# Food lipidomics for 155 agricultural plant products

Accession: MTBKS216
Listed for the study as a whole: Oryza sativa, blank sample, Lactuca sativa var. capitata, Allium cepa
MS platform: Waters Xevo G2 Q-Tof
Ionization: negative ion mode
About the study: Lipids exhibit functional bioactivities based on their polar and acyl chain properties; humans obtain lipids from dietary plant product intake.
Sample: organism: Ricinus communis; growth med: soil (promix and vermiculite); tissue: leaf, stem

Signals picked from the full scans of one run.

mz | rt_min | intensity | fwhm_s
187.8620 | 13.64 | 7.1e2 | 2
141.8689 | 13.64 | 3.7e2 | 3
106.0392 | 13.64 | 2.5e2 | 2
341.0531 | 13.64 | 3.6e2 | 2
162.8378 | 13.64 | 3.8e2 | 13
110.0284 | 13.64 | 2.4e2 | 1
182.9562 | 13.64 | 2.2e2 | 3
255.8216 | 13.65 | 2.8e2 | 4
195.8140 | 13.65 | 2.6e2 | 3
136.8616 | 13.65 | 4.6e2 | 3
199.8040 | 13.65 | 3.4e2 | 4
257.8198 | 13.65 | 2.6e2 | 3
189.8578 | 13.66 | 6.3e2 | 2
107.0251 | 13.66 | 3.5e2 | 2
159.8855 | 13.66 | 2.2e2 | 2
341.0452 | 13.66 | 2.4e2 | 2
221.8449 | 13.67 | 5.2e2 | 3
143.8630 | 13.67 | 3.3e2 | 4
278.7376 | 13.67 | 3.1e2 | 5
180.9266 | 13.67 | 3.9e2 | 2
137.0075 | 13.67 | 2.6e2 | 3
322.7173 | 13.68 | 5.7e2 | 3
182.9181 | 13.68 | 4.5e2 | 3
137.0342 | 13.68 | 1.9e2 | 3
261.8943 | 13.68 | 5.9e2 | 2
160.8429 | 13.69 | 4.4e2 | 6
144.8784 | 13.69 | 4.2e2 | 2
256.9602 | 13.69 | 2.5e2 | 4
195.8098 | 13.70 | 3.6e2 | 4
197.8094 | 13.70 | 3.8e2 | 3
178.9772 | 13.70 | 3.1e2 | 2
210.9527 | 13.71 | 7.8e2 | 2
214.8803 | 13.71 | 3.8e2 | 1
182.9235 | 13.71 | 3.1e2 | 3
144.8833 | 13.71 | 2.8e2 | 4
263.8863 | 13.71 | 2.4e2 | 1
320.7168 | 13.72 | 4.7e2 | 4
162.8374 | 13.72 | 4.5e2 | 1
195.8157 | 13.72 | 2.9e2 | 2
341.0493 | 13.72 | 2.0e2 | 2
318.7187 | 13.72 | 2.0e2 | 2
322.7143 | 13.73 | 5.6e2 | 5
174.9583 | 13.73 | 2.7e2 | 3
116.0250 | 13.74 | 2.4e2 | 2
134.8632 | 13.74 | 7.1e2 | 3
162.8411 | 13.74 | 5.0e2 | 3
109.0377 | 13.74 | 4.4e2 | 3
142.0401 | 13.74 | 4.0e2 | 3
232.7593 | 13.74 | 3.9e2 | 2
178.9815 | 13.74 | 3.2e2 | 2
189.8582 | 13.74 | 2.5e2 | 3
143.8660 | 13.75 | 3.0e2 | 2
219.8463 | 13.75 | 7.4e2 | 7
210.9477 | 13.75 | 4.3e2 | 5
141.8688 | 13.75 | 3.2e2 | 2
303.9395 | 13.75 | 2.4e2 | 2
257.8223 | 13.75 | 2.0e2 | 2
180.9222 | 13.76 | 4.9e2 | 3
168.8864 | 13.76 | 4.0e2 | 3
253.0012 | 13.77 | 2.2e2 | 3
160.8441 | 13.78 | 5.4e2 | 6
197.8065 | 13.78 | 4.5e2 | 3
278.7317 | 13.78 | 3.5e2 | 3
119.0242 | 13.78 | 2.9e2 | 2
106.0380 | 13.78 | 2.7e2 | 3
197.8138 | 13.78 | 6.2e2 | 2
144.8788 | 13.78 | 3.3e2 | 2
256.9551 | 13.78 | 2.7e2 | 2
341.0493 | 13.78 | 2.5e2 | 1
206.9709 | 13.79 | 5.6e2 | 2
134.0381 | 13.79 | 5.0e2 | 3
107.0264 | 13.79 | 2.4e2 | 2
210.9510 | 13.80 | 5.2e2 | 9
324.7128 | 13.80 | 4.3e2 | 2
189.8584 | 13.80 | 5.2e2 | 2
187.8627 | 13.82 | 6.4e2 | 2
142.8812 | 13.82 | 3.6e2 | 7
199.8034 | 13.83 | 3.3e2 | 5
232.7659 | 13.83 | 2.1e2 | 3
174.9550 | 13.84 | 3.6e2 | 2
214.8816 | 13.84 | 2.5e2 | 2
146.9396 | 13.84 | 2.2e2 | 3
122.0353 | 13.84 | 2.2e2 | 3
276.7415 | 13.84 | 2.5e2 | 2
180.9214 | 13.85 | 6.2e2 | 3
162.8386 | 13.85 | 4.7e2 | 4
168.8848 | 13.85 | 2.9e2 | 4
305.9296 | 13.86 | 2.6e2 | 4
182.9229 | 13.87 | 3.2e2 | 4
134.0344 | 13.87 | 2.8e2 | 2
195.8119 | 13.87 | 4.5e2 | 3
187.8609 | 13.87 | 4.4e2 | 5
121.0368 | 13.87 | 3.1e2 | 3
167.8758 | 13.87 | 1.9e2 | 3
197.8040 | 13.88 | 4.0e2 | 3
141.8687 | 13.89 | 2.3e2 | 3
144.8770 | 13.89 | 2.9e2 | 1
164.8356 | 13.89 | 2.0e2 | 2
136.8634 | 13.89 | 3.6e2 | 3
146.9402 | 13.89 | 3.4e2 | 1
322.7133 | 13.90 | 6.5e2 | 2
303.9384 | 13.90 | 2.8e2 | 1
107.0229 | 13.90 | 2.8e2 | 2
137.0072 | 13.90 | 2.2e2 | 3
109.0415 | 13.90 | 5.3e2 | 3
341.0481 | 13.90 | 2.8e2 | 2
130.0424 | 13.91 | 2.6e2 | 1
123.0565 | 13.91 | 2.4e2 | 2
106.0375 | 13.92 | 3.1e2 | 2
320.7124 | 13.92 | 6.1e2 | 2
148.0512 | 13.92 | 4.2e2 | 3
221.8429 | 13.93 | 5.4e2 | 1
160.8421 | 13.93 | 4.8e2 | 2
257.8174 | 13.94 | 2.5e2 | 3
324.7128 | 13.94 | 2.5e2 | 3
322.7124 | 13.95 | 5.4e2 | 3
143.8633 | 13.95 | 2.6e2 | 1
219.8484 | 13.95 | 6.7e2 | 3
182.9211 | 13.96 | 3.7e2 | 2
107.0250 | 13.96 | 4.6e2 | 2
184.9512 | 13.97 | 3.0e2 | 2
109.0389 | 13.97 | 7.2e2 | 3
162.8396 | 13.97 | 2.1e2 | 2
134.8659 | 13.97 | 8.2e2 | 6
320.7199 | 13.97 | 5.4e2 | 4
132.8687 | 13.98 | 6.8e2 | 3
197.8091 | 13.98 | 5.8e2 | 4
341.0471 | 13.98 | 2.1e2 | 3
189.8619 | 13.98 | 3.1e2 | 2
303.9419 | 13.98 | 2.2e2 | 4
141.8697 | 13.99 | 3.4e2 | 6
142.8806 | 13.99 | 3.0e2 | 2
162.8374 | 14.00 | 7.3e2 | 1
121.0403 | 14.00 | 2.3e2 | 5
102.9509 | 14.00 | 2.5e2 | 2
142.8830 | 14.00 | 2.4e2 | 2
137.0067 | 14.01 | 2.3e2 | 3
187.8567 | 14.01 | 3.9e2 | 5
182.9255 | 14.01 | 2.6e2 | 2
297.8682 | 14.01 | 2.3e2 | 2
125.8726 | 14.01 | 2.2e2 | 3
210.9507 | 14.02 | 4.1e2 | 4
195.8149 | 14.02 | 3.7e2 | 2
168.8849 | 14.02 | 2.4e2 | 3
176.8454 | 14.02 | 8.5e2 | 2
141.8663 | 14.02 | 2.5e2 | 2
123.0515 | 14.02 | 2.0e2 | 2
322.7131 | 14.03 | 4.1e2 | 3
206.9783 | 14.03 | 4.0e2 | 1
134.0336 | 14.03 | 3.1e2 | 2
318.7215 | 14.03 | 3.1e2 | 2
178.9747 | 14.04 | 3.4e2 | 2
141.8723 | 14.04 | 2.5e2 | 2
199.8048 | 14.04 | 3.5e2 | 1
189.8569 | 14.05 | 3.6e2 | 3
261.8954 | 14.05 | 3.0e2 | 2
182.8370 | 14.06 | 2.4e2 | 2
278.7335 | 14.07 | 3.6e2 | 2
141.8658 | 14.07 | 1.9e2 | 1
322.7167 | 14.08 | 4.8e2 | 2
189.8571 | 14.08 | 3.0e2 | 2
320.7172 | 14.08 | 5.7e2 | 2
134.8630 | 14.08 | 4.3e2 | 2
221.8345 | 14.08 | 3.4e2 | 2
256.9548 | 14.09 | 3.6e2 | 3
182.9215 | 14.10 | 3.4e2 | 6
184.9534 | 14.10 | 3.2e2 | 2
255.8230 | 14.10 | 2.5e2 | 3
136.8620 | 14.10 | 2.2e2 | 6
142.8835 | 14.10 | 2.5e2 | 2
187.8663 | 14.10 | 2.4e2 | 3
107.0277 | 14.10 | 2.0e2 | 3
430.6346 | 14.10 | 2.3e2 | 2
252.9907 | 14.10 | 1.9e2 | 2
106.0384 | 14.11 | 3.2e2 | 4
197.8089 | 14.11 | 8.4e2 | 3
180.8380 | 14.11 | 7.4e2 | 3
178.9767 | 14.11 | 3.5e2 | 4
144.8798 | 14.12 | 5.3e2 | 2
276.7433 | 14.12 | 2.9e2 | 2
320.7160 | 14.12 | 5.3e2 | 3
257.8169 | 14.12 | 3.2e2 | 4
221.8413 | 14.13 | 6.2e2 | 1
195.8103 | 14.13 | 6.0e2 | 4
134.8626 | 14.13 | 4.4e2 | 3
109.0386 | 14.14 | 6.8e2 | 2
295.0504 | 14.14 | 3.9e2 | 3
180.9180 | 14.14 | 4.2e2 | 5
168.8872 | 14.14 | 2.5e2 | 2
189.8567 | 14.14 | 3.4e2 | 5
164.8336 | 14.14 | 2.2e2 | 2
199.8041 | 14.15 | 7.0e2 | 2
136.8653 | 14.15 | 1.9e2 | 4
210.9482 | 14.16 | 6.7e2 | 4
206.9735 | 14.16 | 4.4e2 | 2
261.8956 | 14.16 | 2.1e2 | 3
187.8572 | 14.17 | 3.4e2 | 2
182.9242 | 14.17 | 2.1e2 | 2
182.9555 | 14.17 | 2.8e2 | 2
178.9769 | 14.17 | 4.8e2 | 2
